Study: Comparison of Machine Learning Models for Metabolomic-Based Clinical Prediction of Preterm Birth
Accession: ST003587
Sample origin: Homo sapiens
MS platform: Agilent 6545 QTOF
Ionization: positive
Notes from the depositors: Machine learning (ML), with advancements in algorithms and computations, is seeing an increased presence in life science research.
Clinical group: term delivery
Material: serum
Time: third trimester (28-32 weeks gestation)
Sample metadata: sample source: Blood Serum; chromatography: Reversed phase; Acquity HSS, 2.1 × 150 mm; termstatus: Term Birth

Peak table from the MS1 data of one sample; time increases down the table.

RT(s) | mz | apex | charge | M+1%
288 | 655.279 | 2.6e3 | 2 | 54
288 | 449.838 | 1.5e3 | 3 | 82
288 | 864.407 | 3.1e3 | 1 | 41
288 | 161.057 | 1.9e3 | - | -
288 | 676.668 | 1.6e3 | 3 | 120
288 | 345.150 | 1.5e3 | - | -
288 | 887.013 | 1.2e3 | - | -
288 | 260.139 | 1.1e3 | - | -
288 | 132.039 | 9.4e2 | - | -
288 | 790.953 | 9.4e2 | - | -
288 | 451.680 | 8.9e2 | 2 | 50
289 | 269.135 | 5.4e3 | 1 | 14
289 | 189.050 | 1.2e3 | - | -
289 | 158.117 | 1.2e3 | - | -
289 | 583.292 | 1.1e3 | - | -
289 | 211.140 | 1.0e3 | - | -
289 | 565.225 | 1.0e3 | 2 | 64
289 | 251.124 | 6.1e3 | 1 | 12
289 | 215.125 | 1.7e3 | - | -
289 | 432.708 | 1.2e3 | - | -
289 | 893.517 | 8.8e2 | - | -
289 | 165.088 | 2.8e3 | - | -
289 | 122.059 | 2.7e3 | - | -
289 | 197.078 | 2.7e3 | - | -
289 | 895.516 | 1.7e3 | 1 | 27
289 | 837.483 | 9.3e2 | - | -
290 | 475.324 | 3.2e3 | 1 | 23
290 | 249.109 | 2.9e3 | - | -
290 | 318.164 | 4.8e3 | 2 | 31
290 | 886.010 | 1.5e3 | 2 | 112
290 | 950.548 | 1.5e3 | 2 | 92
290 | 754.438 | 9.6e2 | - | -
290 | 613.339 | 5.8e3 | 1 | 24
290 | 95.086 | 2.0e3 | - | -
290 | 608.382 | 1.7e3 | 1 | 33
290 | 191.067 | 1.7e3 | - | -
290 | 203.065 | 1.3e3 | - | -
290 | 698.403 | 1.2e3 | - | -
290 | 219.060 | 1.1e3 | - | -
290 | 580.344 | 9.2e2 | 1 | 47
290 | 894.014 | 8.8e2 | 2 | 86
291 | 297.180 | 5.7e3 | 1 | 14
291 | 416.284 | 1.6e3 | - | -
291 | 151.075 | 1.6e3 | - | -
291 | 97.065 | 1.4e3 | - | -
291 | 527.817 | 9.3e2 | 2 | 65
291 | 247.054 | 3.5e3 | 1 | 13
291 | 201.112 | 2.7e3 | - | -
291 | 123.080 | 2.4e3 | - | -
291 | 224.125 | 1.9e3 | - | -
291 | 538.808 | 1.8e3 | - | -
291 | 788.465 | 1.6e3 | - | -
291 | 958.571 | 1.0e3 | - | -
291 | 483.776 | 9.9e2 | 2 | 37
291 | 263.086 | 8.7e2 | - | -
291 | 137.060 | 2.0e3 | - | -
291 | 941.544 | 1.6e3 | 2 | 95
291 | 172.133 | 1.6e3 | - | -
291 | 355.210 | 1.4e3 | - | -
291 | 141.536 | 1.0e3 | - | -
291 | 753.937 | 9.2e2 | 1 | 45
291 | 461.292 | 9.0e2 | - | -
292 | 157.085 | 3.6e3 | - | -
292 | 483.275 | 1.6e3 | - | -
292 | 317.156 | 3.6e3 | - | -
292 | 352.164 | 3.4e3 | 1 | 20
292 | 957.570 | 2.0e3 | - | -
292 | 942.546 | 1.1e3 | - | -
292 | 454.753 | 1.0e3 | - | -
292 | 271.060 | 6.9e3 | 1 | 9
292 | 846.504 | 2.9e3 | 1 | 47
292 | 372.224 | 1.4e3 | - | -
292 | 249.078 | 1.0e3 | - | -
293 | 457.231 | 1.8e3 | 2 | 47
293 | 697.359 | 1.3e3 | - | -
293 | 143.070 | 1.1e3 | - | -
293 | 212.126 | 9.1e2 | - | -
293 | 360.174 | 2.3e3 | 2 | 35
293 | 997.078 | 1.1e3 | 2 | 132
293 | 140.107 | 1.0e3 | - | -
293 | 227.087 | 9.6e2 | - | -
293 | 254.138 | 1.2e3 | - | -
294 | 315.136 | 2.1e3 | 1 | 19
294 | 539.309 | 1.8e3 | - | -
294 | 167.106 | 1.1e3 | - | -
294 | 182.189 | 1.0e3 | - | -
295 | 217.154 | 2.5e3 | - | -
295 | 594.343 | 2.1e3 | 2 | 66
295 | 182.087 | 1.6e3 | - | -
295 | 342.247 | 1.3e3 | - | -
295 | 325.220 | 9.2e2 | - | -
295 | 583.350 | 8.8e2 | 2 | 69
295 | 486.190 | 1.3e3 | 2 | 55
295 | 899.532 | 1.1e3 | - | -
295 | 383.195 | 1.1e3 | - | -
295 | 809.471 | 1.0e3 | 1 | 54
295 | 268.151 | 1.3e3 | - | -
295 | 971.371 | 1.2e3 | 1 | 36
295 | 297.093 | 8.7e2 | - | -
296 | 340.177 | 5.2e3 | 2 | 34
296 | 199.094 | 2.6e3 | - | -
296 | 657.366 | 2.4e3 | 1 | 40
296 | 337.699 | 1.5e3 | 2 | 36
296 | 265.140 | 1.1e3 | - | -
296 | 327.140 | 1.2e3 | - | -
296 | 652.407 | 1.0e3 | - | -
296 | 329.185 | 1.0e3 | - | -
296 | 140.094 | 2.3e3 | - | -
296 | 345.187 | 1.5e3 | - | -
296 | 865.505 | 1.0e3 | - | -
297 | 279.181 | 3.3e3 | - | -
297 | 255.120 | 3.6e3 | - | -
297 | 479.244 | 1.9e3 | 2 | 51
297 | 136.075 | 1.2e3 | - | -
297 | 169.086 | 2.7e3 | - | -
297 | 435.218 | 2.0e3 | 1 | 25
297 | 178.086 | 1.3e3 | - | -
298 | 109.064 | 2.8e3 | - | -
298 | 183.101 | 2.6e3 | - | -
298 | 476.767 | 1.1e3 | 2 | 57
298 | 466.268 | 9.4e2 | - | -
298 | 649.876 | 2.3e3 | 2 | 77
298 | 263.124 | 1.9e3 | - | -
298 | 742.301 | 1.0e3 | 1 | 50
298 | 460.310 | 1.2e3 | 1 | 30
299 | 465.265 | 5.3e3 | - | -
299 | 382.187 | 2.2e3 | 2 | 38
299 | 179.064 | 6.4e3 | 1 | 11
299 | 211.131 | 1.1e3 | - | -
299 | 196.094 | 8.8e2 | - | -
300 | 337.109 | 2.3e3 | - | -
300 | 760.944 | 2.1e3 | - | -
300 | 705.912 | 1.8e3 | 2 | 48
300 | 281.098 | 8.8e2 | - | -
300 | 231.122 | 2.1e3 | - | -
301 | 207.098 | 3.6e3 | 1 | 15
301 | 705.411 | 2.4e3 | 1 | 36
301 | 816.980 | 2.0e3 | 1 | 21
301 | 164.556 | 1.1e3 | - | -
301 | 501.258 | 2.0e3 | - | -
301 | 498.780 | 1.0e3 | 2 | 55
301 | 372.224 | 9.1e2 | - | -
301 | 761.447 | 2.0e3 | 2 | 50
301 | 359.712 | 1.9e3 | 2 | 38
301 | 175.073 | 1.6e3 | - | -
302 | 362.189 | 4.6e3 | 2 | 28
302 | 816.479 | 2.2e3 | 1 | 58
302 | 872.012 | 1.8e3 | 1 | 67
302 | 701.391 | 1.1e3 | 1 | 42
302 | 279.119 | 1.7e3 | - | -
302 | 153.090 | 2.7e3 | - | -
302 | 210.109 | 1.9e3 | - | -
302 | 188.128 | 1.4e3 | - | -
302 | 501.759 | 9.0e2 | - | -
303 | 111.080 | 6.2e3 | 1 | 8
303 | 235.094 | 5.8e3 | 1 | 10
303 | 239.088 | 4.6e3 | 1 | 14
303 | 361.182 | 4.2e3 | - | -
303 | 171.101 | 1.6e3 | - | -
303 | 114.091 | 1.6e3 | - | -
303 | 95.086 | 1.0e3 | - | -
303 | 823.484 | 9.2e2 | 2 | 76
303 | 181.083 | 2.9e3 | - | -
303 | 165.090 | 1.4e3 | - | -
304 | 872.514 | 2.0e3 | - | -
304 | 404.200 | 1.6e3 | 2 | 37
304 | 928.548 | 1.2e3 | - | -
304 | 401.176 | 2.0e3 | 1 | 21
304 | 244.107 | 1.4e3 | - | -
305 | 199.094 | 3.6e3 | 1 | 9
305 | 520.793 | 1.0e3 | 2 | 45
305 | 221.114 | 4.4e3 | 1 | 15
305 | 386.273 | 2.3e3 | 1 | 20
305 | 150.089 | 2.3e3 | - | -
305 | 149.552 | 1.1e3 | - | -
305 | 263.086 | 1.1e3 | - | -
305 | 359.166 | 9.9e2 | - | -
306 | 927.547 | 2.0e3 | 2 | 97
306 | 523.271 | 1.7e3 | 2 | 49
306 | 984.083 | 9.7e2 | - | -
306 | 124.557 | 3.2e3 | - | -
306 | 509.291 | 2.8e3 | 1 | 25
306 | 177.089 | 2.2e3 | - | -
306 | 317.156 | 2.1e3 | - | -
306 | 335.137 | 6.1e3 | 1 | 14
306 | 145.070 | 3.5e3 | - | -
306 | 212.059 | 2.4e3 | - | -
307 | 384.203 | 3.1e3 | 2 | 33
307 | 104.043 | 2.1e3 | - | -
307 | 381.725 | 1.7e3 | 2 | 38
307 | 389.213 | 1.0e3 | - | -
307 | 983.080 | 1.4e3 | 2 | 138
308 | 207.062 | 2.2e3 | 1 | 20
308 | 213.146 | 1.2e3 | - | -
308 | 125.096 | 1.0e3 | - | -
308 | 228.120 | 1.1e3 | - | -
309 | 545.284 | 1.5e3 | 2 | 54
309 | 426.213 | 1.1e3 | 2 | 42
309 | 353.104 | 1.5e3 | - | -
310 | 247.093 | 1.2e3 | - | -
